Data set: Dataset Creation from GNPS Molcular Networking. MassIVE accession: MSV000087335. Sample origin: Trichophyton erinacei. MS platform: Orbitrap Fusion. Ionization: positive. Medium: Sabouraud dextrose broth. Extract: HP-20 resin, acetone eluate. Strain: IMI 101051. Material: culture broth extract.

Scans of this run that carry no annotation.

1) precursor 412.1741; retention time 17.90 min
141.8901 : 3.3, 157.8520 : 4.4, 198.1730 : 4.5, 257.1060 : 23.2, 284.1460 : 3.2, 299.2340 : 4.7, 309.1370 : 12.1, 313.3850 : 7.0, 325.0020 : 9.6, 326.1010 : 82.7, 326.9791 : 12.3, 352.4171 : 8.0, 356.9130 : 3.0, 365.2380 : 5.5, 366.0370 : 3.8, 368.9280 : 3.8, 370.7900 : 3.0, 383.1190 : 5.7, 393.0890 : 3.7, 394.1431 : 100.0, 395.0930 : 22.8, 395.8581 : 4.1

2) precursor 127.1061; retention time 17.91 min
70.0211 : 15.2, 70.9951 : 12.1, 82.0441 : 38.7, 84.0740 : 3.3, 97.9840 : 5.3, 99.0861 : 100.0, 100.0921 : 3.2, 108.9831 : 2.9

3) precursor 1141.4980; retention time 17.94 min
488.2100 : 6.9, 573.1611 : 6.8, 601.3121 : 9.1, 619.3021 : 4.8, 711.3450 : 6.5, 751.3511 : 5.0, 769.3481 : 19.0, 882.3541 : 18.9, 883.4410 : 7.5, 953.3800 : 6.1, 971.4111 : 5.3, 995.3730 : 20.2, 996.4020 : 9.8, 1013.4291 : 11.2, 1028.3210 : 7.7, 1040.1361 : 6.7, 1095.4951 : 8.9, 1105.5021 : 11.2, 1113.4630 : 15.8, 1114.5250 : 11.6, 1123.4641 : 100.0, 1124.5100 : 43.0

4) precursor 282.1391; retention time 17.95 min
167.0631 : 31.2, 168.0771 : 40.0, 169.0811 : 32.7, 170.1271 : 4.9, 180.0811 : 75.0, 181.0681 : 18.6, 182.0791 : 42.6, 183.1071 : 6.6, 184.0701 : 9.0, 194.0720 : 5.2, 198.2271 : 2.5, 208.0761 : 3.2, 226.0731 : 100.0, 227.0461 : 17.6, 236.1311 : 83.0, 237.0601 : 24.1, 254.1371 : 47.3, 255.1170 : 8.4, 264.1081 : 3.1

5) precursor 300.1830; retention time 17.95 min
168.0860 : 8.5, 170.0800 : 2.0, 185.0501 : 9.5, 186.0550 : 4.9, 198.0981 : 8.1, 226.1471 : 5.9, 236.1601 : 4.0, 254.1731 : 100.0, 255.1141 : 23.4, 272.1001 : 5.6, 282.0951 : 13.6, 282.9521 : 3.4

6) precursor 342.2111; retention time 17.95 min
209.0421 : 4.8, 228.8591 : 4.2, 240.2371 : 3.4, 255.2341 : 4.7, 257.1581 : 3.0, 268.1240 : 3.5, 269.1581 : 3.2, 271.0941 : 3.6, 279.0110 : 4.2, 282.0101 : 8.5, 283.0800 : 7.6, 296.1530 : 92.2, 297.2021 : 24.6, 298.1460 : 16.2, 299.1971 : 5.7, 312.1611 : 25.3, 313.1811 : 16.9, 314.0891 : 34.3, 315.0960 : 8.6, 323.1670 : 18.9, 324.1200 : 100.0, 325.1590 : 32.4

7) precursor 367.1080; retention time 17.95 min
258.9610 : 2.4, 277.0590 : 100.0, 277.9490 : 16.7, 278.7870 : 3.3, 349.0800 : 37.1, 350.0561 : 6.5

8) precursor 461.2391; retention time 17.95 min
275.1250 : 9.0, 345.1960 : 7.9, 347.0381 : 5.9, 349.0451 : 39.3, 360.3381 : 5.6, 385.2271 : 5.5, 387.2561 : 5.4, 396.2931 : 6.8, 399.2301 : 7.7, 415.2661 : 27.0, 416.1481 : 18.6, 417.2681 : 21.4, 418.1461 : 6.4, 424.2280 : 8.7, 425.2140 : 13.9, 432.0921 : 20.3, 433.2511 : 49.4, 434.2591 : 24.7, 442.2740 : 62.6, 443.2210 : 100.0, 444.2111 : 48.5, 445.1331 : 5.8

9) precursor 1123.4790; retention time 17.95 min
452.2610 : 13.0, 488.1960 : 21.2, 523.2791 : 38.5, 524.3051 : 10.5, 573.2110 : 35.2, 601.2780 : 68.3, 602.4390 : 14.2, 616.2310 : 8.2, 672.2720 : 13.1, 693.2451 : 16.6, 729.2740 : 10.7, 840.2911 : 73.6, 841.3521 : 14.6, 842.3931 : 13.8, 953.3880 : 53.9, 954.3401 : 20.8, 992.2950 : 8.7, 1010.4570 : 100.0, 1011.4020 : 26.8, 1077.5720 : 10.4, 1096.5851 : 11.9, 1105.3911 : 12.0

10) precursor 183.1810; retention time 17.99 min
69.9891 : 7.7, 86.0581 : 2.8, 127.0881 : 12.3, 138.1500 : 100.0, 139.1301 : 10.4, 155.1701 : 99.6, 156.1541 : 8.9

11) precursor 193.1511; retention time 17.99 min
70.0301 : 23.1, 81.0820 : 4.4, 87.1161 : 6.2, 105.1361 : 34.0, 107.1371 : 23.8, 111.0430 : 4.7, 119.0410 : 7.3, 123.9620 : 4.8, 133.1200 : 11.7, 135.0580 : 6.0, 138.0880 : 6.3, 147.0771 : 3.7, 150.0761 : 6.1, 151.0421 : 9.0, 152.0211 : 9.6, 164.0741 : 13.9, 165.0610 : 15.5, 166.0301 : 23.9, 174.2231 : 6.9, 175.1221 : 100.0, 176.0181 : 5.6, 189.1441 : 3.8

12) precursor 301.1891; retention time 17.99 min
133.1280 : 20.8, 145.1741 : 15.5, 147.1381 : 20.0, 149.0341 : 16.2, 159.1561 : 15.7, 161.0511 : 18.3, 185.1111 : 23.1, 199.1511 : 18.3, 201.1251 : 22.4, 213.2450 : 15.4, 215.1501 : 18.1, 225.1971 : 25.2, 227.1270 : 17.8, 241.1921 : 35.7, 243.2091 : 57.8, 244.1341 : 17.3, 255.1970 : 34.3, 265.1941 : 23.4, 271.2131 : 23.7, 272.1070 : 15.3, 273.1511 : 31.2, 283.1431 : 100.0
